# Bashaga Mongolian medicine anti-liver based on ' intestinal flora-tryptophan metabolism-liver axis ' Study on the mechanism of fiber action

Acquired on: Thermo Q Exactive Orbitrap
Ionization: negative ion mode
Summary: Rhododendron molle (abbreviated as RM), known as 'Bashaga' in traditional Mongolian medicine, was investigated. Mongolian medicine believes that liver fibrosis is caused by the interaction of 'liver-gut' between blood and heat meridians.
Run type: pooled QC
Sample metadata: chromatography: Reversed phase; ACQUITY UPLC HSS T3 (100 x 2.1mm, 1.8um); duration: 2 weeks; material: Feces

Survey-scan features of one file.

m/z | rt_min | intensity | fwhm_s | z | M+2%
223.097 | 3.58 | 1.4e6 | 6 | - | -
389.164 | 3.58 | 1.3e6 | 21 | 1 | -
491.286 | 3.58 | 1.2e6 | 15 | - | -
163.039 | 3.58 | 1.1e6 | 13 | - | -
291.091 | 3.58 | 1.1e6 | 9 | - | -
347.114 | 3.58 | 1.0e6 | 11 | - | -
319.122 | 3.58 | 1.0e6 | 9 | - | -
431.044 | 3.58 | 9.1e5 | 6 | - | -
385.093 | 3.58 | 8.3e5 | 19 | - | -
527.323 | 3.58 | 7.4e5 | 21 | - | -
357.098 | 3.58 | 6.7e5 | 9 | - | -
315.181 | 3.58 | 5.6e5 | 32 | - | -
187.097 | 3.62 | 2.0e7 | 9 | 1 | -
389.124 | 3.62 | 1.1e7 | 9 | 1 | -
297.077 | 3.62 | 2.8e6 | 9 | - | -
317.197 | 3.62 | 2.0e6 | 11 | 1 | -
195.102 | 3.62 | 1.3e6 | 6 | - | -
387.149 | 3.62 | 9.4e5 | 15 | 1 | -
287.129 | 3.62 | 8.9e5 | 6 | - | -
411.239 | 3.62 | 8.3e5 | 13 | 1 | -
492.296 | 3.62 | 7.9e5 | 11 | - | -
378.120 | 3.65 | 6.1e5 | 9 | - | -
197.807 | 3.69 | 2.1e6 | 11 | - | -
303.218 | 3.69 | 1.8e6 | 9 | 1 | -
195.810 | 3.69 | 1.6e6 | 9 | - | -
389.255 | 3.69 | 1.1e6 | 19 | - | -
199.804 | 3.69 | 9.9e5 | 9 | - | -
387.239 | 3.69 | 8.9e5 | 28 | 1 | -
349.202 | 3.69 | 7.7e5 | 11 | 1 | -
512.269 | 3.69 | 7.5e5 | 9 | 1 | -
339.181 | 3.69 | 7.5e5 | 15 | 1 | -
502.183 | 3.69 | 7.3e5 | 9 | - | -
265.145 | 3.69 | 7.1e5 | 17 | - | -
345.134 | 3.69 | 6.1e5 | 13 | - | -
493.301 | 3.69 | 5.6e5 | 11 | - | -
375.145 | 3.72 | 2.5e6 | 9 | 1 | -
423.275 | 3.72 | 1.8e6 | 19 | - | -
385.133 | 3.72 | 1.4e6 | 9 | - | -
393.195 | 3.72 | 1.3e6 | 19 | 1 | -
583.182 | 3.72 | 1.2e6 | 9 | 1 | -
361.166 | 3.72 | 1.1e6 | 9 | - | -
199.097 | 3.72 | 8.6e5 | 11 | - | -
301.145 | 3.72 | 7.4e5 | 7 | - | -
481.317 | 3.72 | 6.3e5 | 24 | 1 | -
155.107 | 3.72 | 6.1e5 | 9 | - | -
146.938 | 3.72 | 5.4e5 | 13 | - | -
313.108 | 3.76 | 5.5e6 | 9 | 1 | -
376.104 | 3.76 | 4.3e6 | 9 | 1 | -
421.260 | 3.76 | 1.7e6 | 13 | 1 | -
393.276 | 3.76 | 1.3e6 | 9 | - | -
375.265 | 3.76 | 9.5e5 | 7 | - | -
467.265 | 3.76 | 8.3e5 | 15 | 1 | -
301.202 | 3.76 | 7.9e5 | 15 | 1 | -
341.103 | 3.76 | 7.0e5 | 9 | - | -
439.282 | 3.76 | 6.6e5 | 7 | 1 | -
456.272 | 3.76 | 5.4e5 | 9 | - | -
201.113 | 3.83 | 1.2e7 | 6 | 1 | -
363.145 | 3.83 | 1.4e6 | 9 | 1 | -
146.965 | 3.83 | 8.0e5 | 13 | - | -
116.927 | 3.83 | 6.7e5 | 50 | - | -
435.166 | 3.83 | 6.3e5 | 9 | - | -
359.270 | 3.87 | 1.5e6 | 9 | - | -
489.322 | 3.87 | 1.0e6 | 20 | 1 | -
567.263 | 3.87 | 9.1e5 | 9 | 1 | -
365.197 | 3.87 | 8.4e5 | 9 | - | -
363.218 | 3.87 | 6.6e5 | 17 | 1 | -
365.233 | 3.87 | 6.3e5 | 15 | 1 | -
487.307 | 3.87 | 6.0e5 | 11 | 1 | -
405.156 | 3.87 | 5.9e5 | 9 | - | -
423.275 | 3.98 | 6.9e6 | 9 | 1 | 5
469.281 | 3.98 | 2.6e6 | 9 | 1 | -
403.270 | 3.98 | 1.9e6 | 9 | 1 | -
498.289 | 3.98 | 7.1e5 | 9 | 1 | -
496.274 | 3.98 | 5.5e5 | 9 | 1 | -
345.228 | 4.01 | 6.7e6 | 9 | 1 | -
285.113 | 4.01 | 4.5e6 | 9 | 1 | -
409.190 | 4.01 | 2.6e6 | 17 | 1 | 4
453.286 | 4.01 | 2.0e6 | 9 | 1 | -
141.867 | 4.01 | 1.3e6 | 17 | - | -
511.328 | 4.01 | 1.2e6 | 9 | 1 | -
391.180 | 4.01 | 1.0e6 | 11 | 1 | -
514.284 | 4.01 | 9.9e5 | 7 | - | -
251.129 | 4.01 | 8.8e5 | 9 | - | -
143.864 | 4.01 | 7.4e5 | 26 | - | -
373.260 | 4.01 | 6.0e5 | 20 | 1 | -
327.218 | 4.05 | 9.4e5 | 13 | 1 | -
160.841 | 4.05 | 6.5e5 | 20 | - | -
162.838 | 4.05 | 5.8e5 | 20 | - | -
407.280 | 4.12 | 3.8e6 | 13 | 1 | 4
331.249 | 4.12 | 1.4e6 | 9 | 1 | -
405.265 | 4.12 | 6.4e5 | 37 | 1 | -
407.174 | 4.16 | 1.5e6 | 9 | 1 | -
215.128 | 4.16 | 7.4e5 | 9 | - | -
197.807 | 4.20 | 8.0e6 | 9 | - | -
195.810 | 4.20 | 6.8e6 | 9 | - | -
199.804 | 4.20 | 4.0e6 | 15 | - | -
329.233 | 4.23 | 2.9e6 | 11 | 1 | -
227.128 | 4.23 | 1.0e6 | 11 | 1 | -
329.067 | 4.23 | 6.7e5 | 9 | - | -
393.195 | 4.27 | 2.5e6 | 9 | 1 | -
